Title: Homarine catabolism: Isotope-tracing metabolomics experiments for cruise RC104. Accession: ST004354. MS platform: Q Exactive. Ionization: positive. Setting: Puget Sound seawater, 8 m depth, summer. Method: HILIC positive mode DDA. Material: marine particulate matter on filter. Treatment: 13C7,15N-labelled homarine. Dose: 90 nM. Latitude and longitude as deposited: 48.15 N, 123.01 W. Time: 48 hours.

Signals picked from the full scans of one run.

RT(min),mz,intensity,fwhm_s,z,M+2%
15.32,385.9347,1.4e4,30,-,-
15.32,224.0365,1.3e4,60,-,-
15.32,186.0359,1.0e4,42,-,-
15.32,105.0742,9.1e3,105,-,-
15.32,175.1228,8.6e3,31,-,-
15.34,183.0337,1.4e4,39,-,-
15.34,522.8989,8.2e3,26,-,-
15.34,469.9047,7.8e3,51,-,-
15.37,95.0495,5.8e4,22,-,-
15.37,141.0063,3.2e4,12,-,-
15.37,242.9769,2.7e4,91,-,-
15.37,159.0076,1.1e4,80,-,-
15.39,384.9338,5.3e4,87,-,-
15.39,160.0227,1.2e4,43,-,-
15.39,125.0470,8.8e3,24,-,-
15.39,396.3944,8.5e3,61,-,-
15.41,125.0196,2.6e4,106,-,-
15.41,159.0169,1.7e4,25,-,-
15.43,243.9777,1.0e4,30,-,-
15.43,401.8687,9.5e3,31,-,-
15.43,123.0152,8.6e3,189,-,-
15.43,465.9589,8.2e3,17,-,-
15.46,322.9461,3.4e4,51,-,-
15.46,363.9600,2.0e4,42,-,-
15.46,468.9037,1.8e4,58,-,-
15.46,344.9155,1.7e4,42,-,-
15.46,281.9196,1.7e4,49,-,-
15.46,442.8829,1.6e4,54,-,-
15.46,286.0008,1.5e4,89,-,-
15.46,203.1502,9.7e3,40,-,-
15.48,223.0051,1.2e4,23,-,-
15.48,156.9840,1.1e4,21,-,-
15.48,123.0655,7.8e3,214,-,-
15.51,349.9676,2.0e4,58,-,-
15.51,260.9874,1.3e4,91,-,-
15.51,123.3943,1.0e4,14,-,-
15.51,179.0636,9.1e3,75,-,-
15.53,303.9015,1.0e4,85,-,-
15.55,159.0169,1.5e4,10,-,-
15.55,304.9954,1.2e4,49,-,-
